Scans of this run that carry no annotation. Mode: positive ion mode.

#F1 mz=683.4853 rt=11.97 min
strong (>30%): 615.4966 616.5005
medium (5-30%): 617.5052
weak (<5%): 417.2513 429.2840 447.3027 467.3176 467.8081 475.2961 496.3251 563.4024 621.4102 671.1186 681.4753

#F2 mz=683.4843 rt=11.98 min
strong (>30%): 615.4965 616.4987
medium (5-30%): 617.5052
weak (<5%): 90.9757 447.3006 467.8123 496.3191 551.3181 616.4037 621.4216 679.4615 681.5482

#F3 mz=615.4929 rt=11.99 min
strong (>30%): 615.4970
weak (<5%): 615.4071 615.5809

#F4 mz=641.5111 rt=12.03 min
strong (>30%): 641.5109
weak (<5%): 639.4127

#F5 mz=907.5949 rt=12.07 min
strong (>30%): 907.5953
medium (5-30%): 283.2616 311.2903

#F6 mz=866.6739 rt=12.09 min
strong (>30%): 864.0739 866.6682
medium (5-30%): 863.5670 864.5711 865.0720

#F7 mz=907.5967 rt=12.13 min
strong (>30%): 907.5947
medium (5-30%): 283.2652 311.2960
weak (<5%): 819.5477

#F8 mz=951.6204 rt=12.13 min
strong (>30%): 951.6234
medium (5-30%): 283.2632 311.2973 863.5677 864.0714 864.5669
weak (<5%): 284.2691

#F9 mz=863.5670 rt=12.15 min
strong (>30%): 863.5711
medium (5-30%): 283.2655 311.2928

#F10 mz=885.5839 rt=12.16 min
strong (>30%): 885.5834
medium (5-30%): 283.2634 311.2938
weak (<5%): 284.2645 312.2961 798.0322

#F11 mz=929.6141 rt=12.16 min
strong (>30%): 929.6120
medium (5-30%): 283.2598 311.2956 841.5367 842.0632 842.5563 863.5958
weak (<5%): 843.0523 866.6624

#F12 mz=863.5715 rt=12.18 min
strong (>30%): 863.5712
medium (5-30%): 283.2646 311.2935 312.2965
weak (<5%): 641.5045

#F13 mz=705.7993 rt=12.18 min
strong (>30%): 641.5145 642.5167 703.5522 705.8015
medium (5-30%): 87.0436 321.2472 495.2718 607.3892 641.4484 663.4553 690.1274 690.4641 702.5660
weak (<5%): 394.2550 438.2903 447.3157 475.2818 481.3111 551.3369 597.8932 643.5140 690.7996

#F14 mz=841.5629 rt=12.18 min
strong (>30%): 841.5580
medium (5-30%): 280.2637 283.2658 311.2952 583.3073 664.6255 665.6270 682.6415 683.6455
weak (<5%): 262.2498 281.2695 316.2891 641.5161 839.6368

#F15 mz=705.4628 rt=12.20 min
strong (>30%): 641.5131 703.5471 705.4636
medium (5-30%): 423.2619 452.7857 481.3105 495.2728 591.3634 607.3856 642.5112 649.4152 663.4580 690.4584 702.6025 703.4382

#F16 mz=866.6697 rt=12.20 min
strong (>30%): 866.6710
medium (5-30%): 863.5704 864.0705 864.5773
weak (<5%): 865.0742

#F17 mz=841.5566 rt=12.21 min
strong (>30%): 664.6233 841.5556
medium (5-30%): 263.2402 280.2643 283.2631 298.2783 311.2957 365.1034 583.3032 584.3118 628.6046 646.6147 665.6298 682.6314 683.6292

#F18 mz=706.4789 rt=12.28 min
strong (>30%): 706.4818
medium (5-30%): 291.2346 423.2674 447.3056 496.3272 607.3943 641.4501 641.5134 642.5109 663.4671 703.5465 704.5499
weak (<5%): 525.8608

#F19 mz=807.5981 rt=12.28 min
strong (>30%): 807.5994
medium (5-30%): 523.3280
weak (<5%): 524.3011 525.3428 641.5146 775.5084 776.0311 804.5421

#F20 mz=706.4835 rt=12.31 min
strong (>30%): 706.4808
medium (5-30%): 438.2880 467.3094 703.5480 704.5529
weak (<5%): 389.2502 447.2881 495.2625 496.3290 505.3383 583.3943 607.3937 641.5137 663.4498

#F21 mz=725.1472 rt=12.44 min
strong (>30%): 725.1452
medium (5-30%): 200.1221 423.2735 423.7658 452.2892 475.2872 481.3038 510.3382 685.4302 686.4432 707.4521 709.4700 709.8107 723.5617

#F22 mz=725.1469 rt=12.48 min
strong (>30%): 725.1448
medium (5-30%): 452.2889 452.7890 481.3047 510.3300 685.4295 686.4523 709.4764 710.1428 710.4918 723.4979

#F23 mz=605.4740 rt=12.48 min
strong (>30%): 605.4781
medium (5-30%): 327.2507 349.2367 355.2873 356.2903 383.3126 495.4372 496.4538 517.4192 603.3991

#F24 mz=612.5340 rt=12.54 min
strong (>30%): 612.5335
medium (5-30%): 282.2816
weak (<5%): 308.2987 609.3688

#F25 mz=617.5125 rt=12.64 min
strong (>30%): 540.0067 617.5104
medium (5-30%): 455.9882 558.0153

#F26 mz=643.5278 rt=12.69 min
strong (>30%): 643.5288
medium (5-30%): 640.4040

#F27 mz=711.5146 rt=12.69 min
strong (>30%): 643.5300 644.5289
medium (5-30%): 645.5400
weak (<5%): 327.2274 643.4166

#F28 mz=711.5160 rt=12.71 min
strong (>30%): 643.5271 644.5328
medium (5-30%): 90.9756 645.5402
weak (<5%): 327.2342 608.3940 645.4802

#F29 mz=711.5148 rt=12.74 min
strong (>30%): 643.5272 644.5322
medium (5-30%): 90.9761 645.5303
weak (<5%): 646.5475

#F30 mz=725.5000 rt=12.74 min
strong (>30%): 725.4917
medium (5-30%): 380.2597 409.2708 447.2973 591.4963 685.4384

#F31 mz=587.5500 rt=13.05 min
strong (>30%): 587.5492
weak (<5%): 587.4688

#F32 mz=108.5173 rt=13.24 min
strong (>30%): 57.9365 72.9361 90.9484 99.9481 101.9482 106.0145
medium (5-30%): 87.0038 88.0034 96.0079 97.0111

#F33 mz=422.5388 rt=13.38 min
strong (>30%): 98.9730 131.0009 149.0116 167.0209
medium (5-30%): 282.9200

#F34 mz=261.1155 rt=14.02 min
strong (>30%): 131.0494 189.0562
medium (5-30%): 131.0025 132.0538 133.0644 149.0150 159.0471 167.0239 173.0624

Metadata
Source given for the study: food metagenome
Mass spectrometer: maXis
Preparation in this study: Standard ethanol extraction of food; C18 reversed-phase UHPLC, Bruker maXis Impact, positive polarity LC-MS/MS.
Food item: granola bar with chocolate
Material: food
Extract: ethanol
Method: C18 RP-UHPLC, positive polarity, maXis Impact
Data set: GFOP - Food - Plate9 complex
Keywords: Global FoodOmics, GFOP, food, complex, metabolome, microbiome
Repository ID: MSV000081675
